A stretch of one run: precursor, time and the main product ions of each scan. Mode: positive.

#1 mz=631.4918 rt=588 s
Mass:
199.1670; 227.2010; 255.2326; 256.2314; 269.2493; 270.2472; 283.2625; 284.2685; 291.1613; 297.2772; 301.1769; 311.2951; 317.1738; 319.1883; 345.2034; 345.2391; 347.2190; 348.2225; 349.2256; 628.5061; 629.4670; 629.5089; 631.4877
Intensity:
2; 5; 12; 4; 4; 3; 24; 4; 2; 3; 3; 4; 3; 2; 3; 8; 100; 18; 3; 2; 4; 5; 15

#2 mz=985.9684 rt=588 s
Mass:
89.0605; 115.0774; 119.0524; 121.0325; 131.0705; 133.0872; 134.0909; 145.0692; 147.0490; 159.1008; 160.1044; 163.0772; 165.0540; 167.0576; 177.1120; 189.0944; 191.0692; 203.1319; 207.1035; 221.1381; 225.0474; 233.1175; 239.0927; 251.1297; 269.2510; 287.0090; 293.1873; 295.1543; 299.0629; 433.2599; 769.5376; 952.3910; 983.7211; 983.7438; 983.8629; 985.9705
Intensity:
60; 20; 72; 17; 17; 100; 28; 37; 41; 33; 18; 49; 23; 21; 80; 28; 16; 20; 76; 17; 31; 33; 22; 69; 16; 16; 22; 18; 25; 21; 18; 18; 37; 35; 25; 31

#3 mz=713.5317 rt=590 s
Mass:
111.0781; 126.0969; 133.0887; 137.0570; 140.0810; 157.1258; 179.0681; 195.1387; 249.1464; 286.1827; 309.2239; 317.8864; 338.2728; 373.2195; 401.2296; 402.2323; 403.2357; 419.3253; 428.2799; 429.2586; 430.2894; 430.3586; 431.2773; 432.2787; 433.3589; 455.3057; 459.3078; 471.3755; 557.1202; 575.4542; 587.4698; 709.9788; 710.5587; 711.5238; 711.5623; 713.5314
Intensity:
3; 3; 4; 3; 4; 3; 3; 3; 4; 3; 3; 4; 3; 3; 100; 24; 3; 3; 4; 8; 3; 3; 29; 7; 3; 3; 3; 4; 4; 3; 3; 3; 12; 12; 8; 48

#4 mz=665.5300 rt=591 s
Mass:
107.0702; 151.1105; 183.1050; 196.0769; 221.1545; 235.0930; 235.1597; 281.2493; 283.2576; 284.2600; 309.2803; 311.2948; 316.2419; 317.8908; 319.8681; 337.2546; 338.2758; 354.1863; 355.2252; 383.2222; 384.2179; 385.2283; 466.3143; 495.2794; 603.4806; 636.0047; 661.9272; 662.5078; 663.5501; 665.5304
Intensity:
1; 1; 1; 1; 1; 1; 1; 2; 2; 1; 2; 2; 1; 1; 1; 1; 1; 1; 1; 2; 1; 1; 1; 1; 1; 1; 1; 1; 11; 100

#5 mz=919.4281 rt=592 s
Mass:
89.0609; 90.0652; 115.0747; 117.0902; 119.0530; 133.0859; 145.0661; 147.0473; 149.0429; 159.1041; 163.0773; 165.0562; 177.1118; 188.0990; 189.0954; 207.1034; 221.0849; 225.0435; 233.1205; 239.0927; 339.1794; 355.0661; 622.4175; 915.6778; 916.6838; 917.0516; 917.3856; 917.6678; 917.7129; 919.4319
Intensity:
45; 20; 34; 20; 25; 94; 26; 52; 20; 22; 38; 19; 42; 25; 31; 53; 22; 38; 26; 31; 18; 22; 18; 75; 50; 35; 32; 30; 100; 21

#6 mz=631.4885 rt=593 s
Mass:
209.0772; 283.2654; 284.2608; 320.1969; 347.2187; 348.2195; 349.2277; 350.2236; 631.4865
Intensity:
2; 4; 3; 3; 100; 20; 2; 2; 19

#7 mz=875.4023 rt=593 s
Mass:
89.0601; 119.0523; 133.0869; 144.0758; 147.0457; 159.1027; 163.0776; 167.0545; 175.0961; 177.1113; 178.1162; 188.1060; 207.1036; 221.1386; 225.0431; 232.1349; 233.1233; 239.0901; 251.1298; 283.1728; 295.1549; 299.0623; 307.2646; 359.0350; 615.4173; 871.6552; 872.6693; 873.0349; 873.0882; 873.3637; 873.6334; 873.6742
Intensity:
63; 100; 89; 30; 56; 34; 63; 74; 36; 84; 28; 31; 69; 29; 27; 28; 41; 55; 34; 31; 29; 29; 28; 29; 29; 58; 66; 49; 30; 64; 56; 67

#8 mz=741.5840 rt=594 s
Mass:
81.0734; 117.0919; 179.1056; 199.0973; 223.1126; 240.1553; 255.2323; 256.2372; 270.2505; 283.2516; 291.2281; 307.2642; 334.2672; 373.1131; 397.3850; 401.2300; 402.2268; 429.2615; 430.2688; 445.2508; 455.2710; 458.2986; 459.3184; 487.3187; 513.3682; 522.3388; 527.8422; 641.4525; 678.8259; 691.4507; 734.1506; 738.5898; 739.4489; 739.5989; 739.9031; 741.5842
Intensity:
3; 4; 3; 3; 3; 4; 11; 3; 3; 4; 3; 6; 3; 3; 4; 7; 5; 12; 4; 3; 3; 3; 9; 3; 3; 3; 3; 3; 3; 3; 3; 4; 4; 15; 3; 100

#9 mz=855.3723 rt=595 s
Mass:
89.0603; 119.0521; 131.0683; 133.0875; 145.0684; 145.1081; 147.0481; 163.0783; 167.0547; 177.1130; 189.0954; 207.1018; 221.0854; 221.1380; 239.0962; 251.1304; 275.1603; 303.0639; 597.4098; 787.5805; 852.5331; 852.5782; 853.5366; 853.6386; 853.7583; 855.3686
Intensity:
9; 12; 11; 28; 11; 8; 19; 10; 16; 25; 16; 22; 12; 11; 15; 16; 10; 8; 14; 8; 12; 9; 10; 29; 8; 100

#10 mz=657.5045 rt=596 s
Mass:
107.9646; 139.0740; 195.9742; 208.1883; 219.1884; 252.8763; 267.9928; 285.8325; 295.7482; 295.8941; 317.1722; 318.1725; 319.1768; 325.9416; 328.3224; 347.2214; 361.2340; 373.2282; 375.2529; 387.1521; 458.7988; 469.2869; 492.2847; 519.2980; 528.4276; 531.8436; 556.4771; 564.7427; 590.0455; 614.7167; 628.1208; 629.9188; 654.1639; 654.5337; 655.4011; 657.5059
Intensity:
9; 9; 12; 9; 9; 10; 8; 10; 9; 12; 89; 9; 9; 9; 9; 23; 19; 12; 13; 10; 9; 9; 8; 10; 10; 8; 9; 9; 10; 9; 9; 9; 13; 25; 14; 100

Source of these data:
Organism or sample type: Homo sapiens
Instrument: maXis
Side: Right
Extract: methanol 100%
Method: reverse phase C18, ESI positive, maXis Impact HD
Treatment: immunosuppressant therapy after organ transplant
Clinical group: transplant recipients, chronic illness
Time: lab visit
Material: hand skin swab
Title: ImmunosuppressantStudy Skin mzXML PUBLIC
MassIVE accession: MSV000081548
